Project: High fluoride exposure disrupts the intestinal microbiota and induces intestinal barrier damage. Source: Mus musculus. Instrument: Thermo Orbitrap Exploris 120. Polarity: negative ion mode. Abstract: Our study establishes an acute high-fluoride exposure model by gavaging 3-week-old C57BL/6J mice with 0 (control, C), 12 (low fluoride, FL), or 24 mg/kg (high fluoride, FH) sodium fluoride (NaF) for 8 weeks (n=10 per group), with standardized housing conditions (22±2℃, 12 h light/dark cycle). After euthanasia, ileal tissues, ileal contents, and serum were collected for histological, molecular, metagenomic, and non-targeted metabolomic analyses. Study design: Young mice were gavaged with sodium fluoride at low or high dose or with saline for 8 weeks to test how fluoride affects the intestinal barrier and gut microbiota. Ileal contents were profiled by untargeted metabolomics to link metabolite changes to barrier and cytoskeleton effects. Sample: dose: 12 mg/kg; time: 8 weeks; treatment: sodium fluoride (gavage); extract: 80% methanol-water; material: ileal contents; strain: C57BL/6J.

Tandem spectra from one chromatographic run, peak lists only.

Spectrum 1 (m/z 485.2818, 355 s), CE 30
485.2779 (10000)
53.9210 (464)
100.9334 (76)

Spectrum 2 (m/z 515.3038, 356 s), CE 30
515.3027 (10000)
469.2932 (485)
363.3001 (479)
116.9283 (231)
100.9335 (188)
407.2893 (176)
74.0245 (138)
466.3281 (87)
307.8945 (68)
278.2198 (68)

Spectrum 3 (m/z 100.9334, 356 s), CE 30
100.9333 (10000)
99.9256 (98)

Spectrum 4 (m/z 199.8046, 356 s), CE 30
199.8044 (10000)
162.8387 (4678)
164.8357 (4138)
99.9257 (105)

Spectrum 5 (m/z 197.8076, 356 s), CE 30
197.8075 (10000)
162.8387 (6509)
160.8418 (2333)

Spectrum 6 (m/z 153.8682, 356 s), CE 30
153.8683 (10000)

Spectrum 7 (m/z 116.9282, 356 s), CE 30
116.9283 (10000)
99.9256 (149)
73.0297 (54)

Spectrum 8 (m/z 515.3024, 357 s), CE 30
515.3027 (10000)
363.3000 (778)
407.2897 (441)
469.2982 (305)
100.9337 (110)
466.3290 (105)
142.8754 (78)
90.8830 (74)
74.0249 (71)
191.8255 (61)

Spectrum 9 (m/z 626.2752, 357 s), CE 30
116.9283 (10000)
367.2590 (218)
117.9286 (200)
100.9335 (171)
99.9259 (104)
144.9235 (100)

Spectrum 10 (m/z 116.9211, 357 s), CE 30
99.9257 (10000)

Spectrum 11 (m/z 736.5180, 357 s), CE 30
736.5167 (10000)
81.8371 (445)

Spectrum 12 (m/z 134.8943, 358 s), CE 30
134.8943 (10000)
117.9177 (52)

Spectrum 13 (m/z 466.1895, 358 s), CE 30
269.2479 (10000)
116.9282 (2045)
96.9599 (1390)
196.0377 (1083)
100.9334 (833)
404.1888 (586)
386.1773 (225)
214.0479 (194)
142.9438 (135)
270.2518 (113)

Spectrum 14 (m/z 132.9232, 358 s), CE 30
115.9204 (10000)
132.9230 (4277)
100.9334 (2087)
116.9202 (286)

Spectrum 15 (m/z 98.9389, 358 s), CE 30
98.9389 (10000)
97.9312 (103)
98.9075 (88)
99.0086 (83)

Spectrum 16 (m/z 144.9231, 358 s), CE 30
100.9333 (10000)
144.9232 (209)
101.9335 (174)
116.9284 (100)

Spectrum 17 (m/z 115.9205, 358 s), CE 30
115.9204 (10000)
99.9256 (374)

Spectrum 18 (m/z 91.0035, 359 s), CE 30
44.9981 (10000)

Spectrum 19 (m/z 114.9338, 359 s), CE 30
114.9338 (10000)
99.9256 (530)
97.9312 (176)
41.9984 (57)

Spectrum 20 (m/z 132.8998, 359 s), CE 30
115.9204 (10000)
132.9000 (3870)
100.9334 (2209)
116.9203 (271)

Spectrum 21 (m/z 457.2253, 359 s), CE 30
100.9334 (10000)
172.9544 (888)
116.9282 (374)
154.9437 (263)
101.9336 (227)
409.2024 (179)
457.2321 (154)
383.1873 (143)
283.2657 (116)

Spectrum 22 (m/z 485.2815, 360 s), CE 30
485.2806 (10000)
412.1367 (401)
53.9211 (399)
127.8700 (138)
413.1299 (124)
411.1322 (92)
53.9176 (87)
100.9330 (83)
116.9283 (58)

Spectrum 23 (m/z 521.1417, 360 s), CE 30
411.1333 (10000)
413.1306 (4856)
127.8701 (2189)
129.8671 (912)
140.0116 (799)
484.1627 (793)
157.8803 (732)
412.1342 (712)
152.9961 (587)
78.9589 (356)
411.2045 (320)
486.1585 (281)
159.8777 (236)
172.8844 (194)
170.8893 (184)
80.9648 (173)
125.8731 (147)
142.0490 (144)
64.9069 (140)

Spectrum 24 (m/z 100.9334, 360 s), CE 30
100.9333 (10000)
99.9255 (102)

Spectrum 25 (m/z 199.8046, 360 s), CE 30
199.8044 (10000)
162.8387 (4373)
164.8357 (3933)
99.9254 (68)

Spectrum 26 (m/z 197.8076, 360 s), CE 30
197.8075 (10000)
162.8387 (6338)
160.8418 (2361)

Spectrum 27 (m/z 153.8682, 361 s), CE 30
153.8683 (10000)
109.0289 (57)

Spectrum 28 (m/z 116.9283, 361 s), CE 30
116.9283 (10000)
99.9257 (153)

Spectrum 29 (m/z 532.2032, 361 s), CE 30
407.1758 (10000)
99.9256 (3757)
206.9421 (2808)
100.9333 (2500)
532.2021 (2236)
132.9055 (2073)
380.1879 (2039)
116.9282 (1794)
424.1625 (1465)
422.1818 (1433)
172.9367 (1129)
170.9210 (1019)
496.1809 (970)
381.1949 (768)
408.1798 (706)
425.1866 (684)
466.1714 (525)
155.9516 (481)
442.2066 (436)
172.9546 (432)
406.2070 (416)
395.1588 (410)
452.1946 (381)
366.1711 (305)
188.9313 (301)
396.1660 (277)
439.1471 (275)
255.2315 (244)

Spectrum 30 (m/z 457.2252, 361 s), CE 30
100.9334 (10000)
101.9335 (4727)
172.9542 (787)
173.9545 (477)
162.8389 (473)
410.2054 (341)
422.2477 (334)
160.8419 (326)
116.9286 (313)
154.9438 (233)
384.1895 (162)
103.9121 (142)
284.2670 (138)
155.9447 (134)
102.9318 (129)
283.2618 (115)
117.9282 (100)

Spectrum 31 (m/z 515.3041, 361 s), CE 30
515.3026 (10000)
407.1395 (961)
116.9286 (171)
100.9336 (164)
363.3015 (133)
189.9378 (125)
174.8647 (125)
153.8892 (110)
479.3696 (102)
99.9253 (101)
117.1447 (100)
435.0903 (89)
91.0838 (83)
80.9652 (76)

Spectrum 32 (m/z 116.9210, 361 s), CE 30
99.9257 (10000)

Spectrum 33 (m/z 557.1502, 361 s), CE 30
200.8584 (10000)
80.9650 (839)
184.8643 (262)
116.9285 (232)
271.2549 (232)
201.8590 (218)
270.2501 (207)
448.1362 (188)
99.9263 (176)
113.0243 (174)
269.2491 (155)
85.0291 (149)
195.9043 (149)
496.3264 (132)
112.9373 (127)
216.8540 (106)

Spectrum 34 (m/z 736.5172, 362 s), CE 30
736.5148 (10000)
687.5427 (65)

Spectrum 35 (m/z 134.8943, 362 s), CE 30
134.8942 (10000)
134.8662 (163)
134.9212 (72)

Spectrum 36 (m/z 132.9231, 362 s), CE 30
115.9203 (10000)
132.9228 (4507)
100.9333 (2198)
116.9202 (252)

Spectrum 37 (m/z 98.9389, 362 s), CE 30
98.9389 (10000)
97.9310 (110)
98.9067 (63)
99.0086 (53)

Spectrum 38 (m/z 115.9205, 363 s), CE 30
115.9204 (10000)
99.9257 (305)

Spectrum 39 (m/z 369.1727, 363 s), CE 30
369.1731 (10000)
116.9283 (4128)
325.1829 (1699)
100.9334 (1027)
84.9387 (685)
307.1732 (392)
351.1613 (296)
99.9257 (264)
297.1855 (179)
131.9364 (161)
91.8748 (156)

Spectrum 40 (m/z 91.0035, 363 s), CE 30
44.9981 (10000)

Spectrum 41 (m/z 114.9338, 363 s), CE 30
114.9338 (10000)
99.9256 (569)
97.9312 (200)

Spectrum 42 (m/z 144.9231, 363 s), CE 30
100.9333 (10000)
101.9334 (194)
144.9233 (184)
116.9281 (105)

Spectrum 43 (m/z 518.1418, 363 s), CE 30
409.1357 (10000)
125.8729 (1993)
482.1644 (1072)
155.8833 (754)
410.1388 (252)
168.8911 (181)
407.1409 (167)

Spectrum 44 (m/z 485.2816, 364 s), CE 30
485.2810 (10000)
53.9212 (392)
100.9334 (193)
412.1369 (175)
116.9286 (74)
413.1284 (64)
53.9176 (55)

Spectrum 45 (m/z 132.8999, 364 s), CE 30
115.9204 (10000)
132.9000 (4514)
100.9334 (2356)
116.9204 (303)

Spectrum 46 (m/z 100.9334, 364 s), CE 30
100.9333 (10000)
99.9255 (82)
100.9605 (56)

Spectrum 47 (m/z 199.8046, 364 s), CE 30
199.8046 (10000)
162.8388 (4622)
164.8358 (4343)
99.9259 (92)

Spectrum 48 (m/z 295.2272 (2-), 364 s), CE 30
295.2271 (10000)
134.8942 (562)
276.8194 (150)
100.9336 (149)
233.2258 (135)
277.8185 (105)
549.0683 (83)
346.4779 (82)
209.4853 (80)
522.2849 (76)
365.9934 (75)
114.0316 (73)

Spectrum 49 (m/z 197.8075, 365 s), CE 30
197.8075 (10000)
162.8387 (6436)
160.8417 (2428)

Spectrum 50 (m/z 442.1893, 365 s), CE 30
180.0661 (10000)
398.3053 (3657)
107.0501 (685)
163.0396 (615)
290.2483 (526)
100.9334 (459)
278.2481 (299)
292.2633 (299)
336.2527 (285)
368.1886 (256)
153.9599 (233)
442.1888 (212)
119.0500 (209)
380.1907 (199)
162.0231 (116)
116.9285 (103)

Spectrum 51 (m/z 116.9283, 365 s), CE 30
116.9283 (10000)
99.9256 (148)
